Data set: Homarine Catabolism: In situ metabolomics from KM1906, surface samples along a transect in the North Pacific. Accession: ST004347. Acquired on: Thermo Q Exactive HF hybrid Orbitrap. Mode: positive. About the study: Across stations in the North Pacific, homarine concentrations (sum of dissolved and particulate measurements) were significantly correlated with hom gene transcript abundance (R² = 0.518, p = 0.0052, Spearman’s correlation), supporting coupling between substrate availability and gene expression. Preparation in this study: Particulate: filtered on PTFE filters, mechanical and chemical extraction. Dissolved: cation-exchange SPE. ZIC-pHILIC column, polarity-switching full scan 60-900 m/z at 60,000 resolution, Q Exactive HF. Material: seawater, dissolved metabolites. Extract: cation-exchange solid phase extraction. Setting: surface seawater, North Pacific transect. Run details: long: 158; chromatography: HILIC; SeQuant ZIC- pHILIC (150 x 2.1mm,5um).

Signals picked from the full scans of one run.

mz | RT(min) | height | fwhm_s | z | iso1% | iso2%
158.137 | 8.41 | 1.8e4 | 14 | - | - | -
188.128 | 8.41 | 1.6e4 | 17 | - | - | -
337.983 | 8.43 | 5.5e4 | 21 | - | - | -
206.140 | 8.43 | 3.9e4 | 121 | - | - | -
140.871 | 8.43 | 2.5e4 | 21 | - | - | -
98.091 | 8.43 | 2.1e4 | 11 | - | - | -
142.869 | 8.43 | 2.0e4 | 20 | - | - | -
285.145 | 8.43 | 2.0e4 | 20 | - | - | -
228.123 | 8.43 | 1.6e4 | 26 | - | - | -
130.123 | 8.43 | 1.5e4 | 5 | - | - | -
191.111 | 8.45 | 5.1e4 | 114 | - | - | -
156.038 | 8.45 | 3.5e4 | 15 | - | - | -
122.097 | 8.45 | 2.9e4 | 17 | - | - | -
114.055 | 8.45 | 2.6e4 | 21 | - | - | -
436.342 | 8.45 | 2.6e4 | 52 | - | - | -
153.077 | 8.45 | 2.1e4 | 12 | - | - | -
108.081 | 8.45 | 2.1e4 | 103 | - | - | -
164.045 | 8.45 | 1.9e4 | 18 | - | - | -
680.480 | 8.45 | 1.8e4 | 31 | - | - | -
243.055 | 8.45 | 1.5e4 | 12 | - | - | -
156.052 | 8.46 | 6.5e4 | 19 | - | - | -
335.987 | 8.46 | 5.3e4 | 18 | - | - | -
167.922 | 8.46 | 4.2e4 | 25 | - | - | -
199.018 | 8.46 | 3.3e4 | 15 | - | - | -
117.103 | 8.46 | 2.4e4 | 14 | - | - | -
193.134 | 8.46 | 2.2e4 | 103 | - | - | -
196.081 | 8.46 | 1.9e4 | 49 | - | - | -
97.065 | 8.46 | 1.6e4 | 44 | - | - | -
174.039 | 8.46 | 1.5e4 | 16 | - | - | -
208.170 | 8.46 | 1.4e4 | 8 | - | - | -
166.050 | 8.48 | 5.2e4 | 29 | - | - | -
113.033 | 8.48 | 3.4e4 | 21 | - | - | -
107.050 | 8.48 | 2.9e4 | 29 | - | - | -
128.144 | 8.48 | 1.8e4 | 42 | - | - | -
213.107 | 8.48 | 1.7e4 | 10 | - | - | -
318.939 | 8.48 | 1.5e4 | 27 | - | - | -
422.845 | 8.48 | 1.5e4 | 22 | - | - | -
178.986 | 8.49 | 2.9e4 | 98 | - | - | -
228.143 | 8.49 | 2.6e4 | 8 | - | - | -
227.270 | 8.49 | 2.2e4 | 33 | - | - | -
132.066 | 8.49 | 2.1e4 | 21 | - | - | -
225.135 | 8.49 | 2.0e4 | 21 | - | - | -
254.139 | 8.49 | 1.7e4 | 10 | - | - | -
354.051 | 8.51 | 5.8e4 | 137 | - | - | -
138.028 | 8.51 | 5.2e4 | 19 | - | - | -
218.063 | 8.51 | 5.2e4 | 14 | - | - | -
216.107 | 8.51 | 2.4e4 | 16 | - | - | -
176.039 | 8.51 | 2.1e4 | 20 | - | - | -
331.083 | 8.51 | 1.9e4 | 11 | - | - | -
193.010 | 8.52 | 4.5e4 | 23 | - | - | -
276.128 | 8.52 | 3.3e4 | 10 | - | - | -
178.039 | 8.52 | 3.0e4 | 24 | - | - | -
225.087 | 8.52 | 2.0e4 | 25 | - | - | -
244.264 | 8.52 | 1.8e4 | 45 | - | - | -
144.063 | 8.54 | 2.4e4 | 19 | - | - | -
185.076 | 8.54 | 1.9e4 | 10 | - | - | -
266.101 | 8.54 | 1.7e4 | 7 | - | - | -
141.038 | 8.55 | 2.3e4 | 15 | - | - | -
324.217 | 8.55 | 1.7e4 | 22 | - | - | -
186.072 | 8.55 | 1.6e4 | 14 | - | - | -
184.072 | 8.55 | 1.6e4 | 18 | - | - | -
318.028 | 8.55 | 1.5e4 | 17 | - | - | -
103.132 | 8.55 | 1.5e4 | 10 | - | - | -
266.181 | 8.55 | 1.5e4 | 27 | - | - | -
243.207 | 8.55 | 1.5e4 | 9 | - | - | -
148.097 | 8.57 | 5.2e4 | 29 | - | - | -
208.128 | 8.57 | 3.4e4 | 42 | - | - | -
155.107 | 8.57 | 1.5e4 | 20 | - | - | -
112.040 | 8.58 | 7.6e4 | 19 | - | - | -
60.058 | 8.58 | 3.5e4 | 67 | - | - | -
397.916 | 8.58 | 1.8e4 | 37 | - | - | -
167.045 | 8.58 | 1.7e4 | 13 | - | - | -
268.155 | 8.58 | 1.6e4 | 9 | - | - | -
236.149 | 8.60 | 5.5e4 | 16 | - | - | -
146.081 | 8.60 | 2.5e4 | 29 | - | - | -
136.039 | 8.60 | 1.8e4 | 16 | - | - | -
456.883 | 8.60 | 1.5e4 | 9 | - | - | -
157.074 | 8.61 | 2.4e4 | 22 | - | - | -
129.066 | 8.61 | 2.4e4 | 29 | - | - | -
158.081 | 8.61 | 1.5e4 | 6 | - | - | -
138.066 | 8.63 | 3.2e4 | 60 | - | - | -
217.118 | 8.63 | 2.7e4 | 30 | - | - | -
173.092 | 8.63 | 2.3e4 | 18 | - | - | -
186.197 | 8.63 | 2.2e4 | 124 | - | - | -
445.165 | 8.65 | 2.3e4 | 45 | - | - | -
111.069 | 8.65 | 2.0e4 | 17 | - | - | -
194.997 | 8.65 | 1.6e4 | 12 | - | - | -
104.037 | 8.65 | 1.5e4 | 5 | - | - | -
165.058 | 8.66 | 3.7e4 | 18 | - | - | -
180.102 | 8.66 | 3.0e4 | 22 | - | - | -
165.139 | 8.66 | 1.6e4 | 15 | - | - | -
79.125 | 8.68 | 2.4e4 | 19 | - | - | -
130.134 | 8.68 | 1.6e4 | 21 | - | - | -
114.067 | 8.69 | 1.6e4 | 15 | - | - | -
80.050 | 8.71 | 7.9e4 | 36 | - | - | -
160.097 | 8.71 | 7.3e4 | 18 | - | - | -
85.051 | 8.71 | 5.4e4 | 10 | - | - | -
69.045 | 8.71 | 4.5e4 | 18 | - | - | -
107.061 | 8.71 | 4.2e4 | 7 | - | - | -
136.062 | 8.71 | 2.4e4 | 61 | - | - | -
108.045 | 8.71 | 2.2e4 | 24 | - | - | -
73.040 | 8.71 | 2.1e4 | 28 | - | - | -
251.985 | 8.71 | 2.0e4 | 225 | - | - | -
105.034 | 8.71 | 1.9e4 | 17 | - | - | -
294.134 | 8.71 | 1.7e4 | 11 | - | - | -
124.040 | 8.71 | 1.6e4 | 21 | - | - | -
215.080 | 8.72 | 7.0e4 | 17 | - | - | -
96.056 | 8.72 | 5.2e4 | 13 | - | - | -
120.056 | 8.72 | 5.1e4 | 6 | - | - | -
113.046 | 8.72 | 1.8e4 | 9 | - | - | -
402.885 | 8.72 | 1.7e4 | 12 | - | - | -
144.081 | 8.72 | 1.7e4 | 26 | - | - | -
210.093 | 8.72 | 1.7e4 | 9 | - | - | -
376.117 | 8.72 | 1.7e4 | 6 | - | - | -
475.894 | 8.72 | 1.7e4 | 53 | - | - | -
169.122 | 8.72 | 1.6e4 | 20 | - | - | -
122.060 | 8.72 | 1.5e4 | 11 | - | - | -
294.972 | 8.72 | 1.5e4 | 10 | - | - | -
125.130 | 8.74 | 7.4e4 | 18 | - | - | -
382.130 | 8.74 | 2.6e4 | 61 | - | - | -
109.076 | 8.74 | 2.2e4 | 86 | - | - | -
143.082 | 8.74 | 2.1e4 | 20 | - | - | -
556.843 | 8.74 | 2.0e4 | 14 | - | - | -
102.067 | 8.74 | 1.5e4 | 33 | - | - | -
98.061 | 8.74 | 1.5e4 | 39 | - | - | -
420.332 | 8.75 | 2.5e4 | 158 | - | - | -
438.829 | 8.75 | 1.6e4 | 31 | - | - | -
112.087 | 8.77 | 2.8e4 | 55 | - | - | -
185.165 | 8.77 | 2.0e4 | 72 | - | - | -
122.072 | 8.77 | 1.9e4 | 24 | - | - | -
164.092 | 8.79 | 2.2e4 | 33 | - | - | -
106.066 | 8.79 | 1.8e4 | 21 | - | - | -
158.081 | 8.79 | 1.5e4 | 12 | - | - | -
262.144 | 8.79 | 1.5e4 | 14 | - | - | -
250.051 | 8.80 | 5.3e4 | 188 | - | - | -
170.100 | 8.80 | 4.2e4 | 17 | - | - | -
98.091 | 8.80 | 2.8e4 | 14 | - | - | -
188.027 | 8.80 | 2.2e4 | 40 | - | - | -
199.127 | 8.80 | 2.1e4 | 14 | - | - | -
162.929 | 8.80 | 2.0e4 | 30 | - | - | -
129.102 | 8.80 | 1.9e4 | 67 | - | - | -
168.158 | 8.80 | 1.5e4 | 11 | - | - | -
105.045 | 8.82 | 3.2e4 | 83 | - | - | -
148.112 | 8.82 | 2.3e4 | 85 | - | - | -
182.048 | 8.82 | 2.3e4 | 48 | - | - | -
128.144 | 8.82 | 1.7e4 | 5 | - | - | -
229.082 | 8.83 | 4.1e4 | 17 | - | - | -
378.863 | 8.83 | 2.5e4 | 33 | - | - | -
145.170 | 8.83 | 1.8e4 | 21 | - | - | -
140.082 | 8.83 | 1.8e4 | 38 | - | - | -
275.928 | 8.83 | 1.7e4 | 13 | - | - | -
115.087 | 8.83 | 1.7e4 | 25 | - | - | -
115.051 | 8.83 | 1.7e4 | 7 | - | - | -
165.139 | 8.83 | 1.5e4 | 6 | - | - | -
456.883 | 8.83 | 1.5e4 | 6 | - | - | -
241.003 | 8.85 | 1.6e4 | 6 | - | - | -
110.060 | 8.85 | 1.5e4 | 36 | - | - | -
166.975 | 8.86 | 2.0e4 | 38 | - | - | -
117.066 | 8.86 | 1.6e4 | 5 | - | - | -
255.021 | 8.88 | 2.3e4 | 19 | - | - | -
231.040 | 8.88 | 2.2e4 | 22 | - | - | -
178.107 | 8.90 | 5.6e4 | 22 | - | - | -
224.128 | 8.90 | 5.5e4 | 21 | - | - | -
240.918 | 8.90 | 3.6e4 | 32 | - | - | -
266.101 | 8.90 | 1.8e4 | 33 | - | - | -
244.264 | 8.90 | 1.7e4 | 25 | - | - | -
280.900 | 8.90 | 1.7e4 | 24 | - | - | -
357.880 | 8.90 | 1.6e4 | 11 | - | - | -
291.069 | 8.90 | 1.5e4 | 17 | - | - | -
89.060 | 8.90 | 1.5e4 | 9 | - | - | -
300.885 | 8.91 | 4.1e4 | 23 | - | - | -
213.060 | 8.91 | 2.2e4 | 23 | - | - | -
222.950 | 8.91 | 1.9e4 | 7 | - | - | -
154.059 | 8.91 | 1.5e4 | 23 | - | - | -
319.055 | 8.93 | 2.1e4 | 16 | - | - | -
202.922 | 8.93 | 2.1e4 | 29 | - | - | -
71.050 | 8.93 | 1.9e4 | 28 | - | - | -
332.186 | 8.93 | 1.5e4 | 9 | - | - | -
168.946 | 8.94 | 4.7e4 | 30 | - | - | -
256.059 | 8.94 | 3.1e4 | 25 | - | - | -
107.967 | 8.94 | 2.9e4 | 32 | - | - | -
213.976 | 8.94 | 1.9e4 | 8 | - | - | -
294.972 | 8.94 | 1.8e4 | 17 | - | - | -
84.081 | 8.94 | 1.8e4 | 26 | - | - | -
194.103 | 8.97 | 2.4e4 | 23 | - | - | -
224.992 | 8.97 | 1.8e4 | 15 | - | - | -
179.064 | 8.97 | 1.8e4 | 56 | - | - | -
153.077 | 8.97 | 1.6e4 | 15 | - | - | -
114.067 | 8.97 | 1.6e4 | 14 | - | - | -
313.176 | 8.97 | 1.5e4 | 10 | - | - | -
218.936 | 8.99 | 6.8e4 | 44 | - | - | -
144.928 | 8.99 | 5.5e4 | 39 | - | - | -
170.118 | 8.99 | 1.5e4 | 25 | - | - | -
72.045 | 8.99 | 1.5e4 | 11 | - | - | -
60.058 | 9.00 | 3.9e4 | 52 | - | - | -
335.978 | 9.00 | 3.7e4 | 41 | - | - | -
234.918 | 9.00 | 3.5e4 | 26 | - | - | -
127.087 | 9.00 | 2.5e4 | 92 | - | - | -
203.956 | 9.00 | 1.9e4 | 10 | - | - | -
141.114 | 9.02 | 7.7e4 | 138 | - | - | -
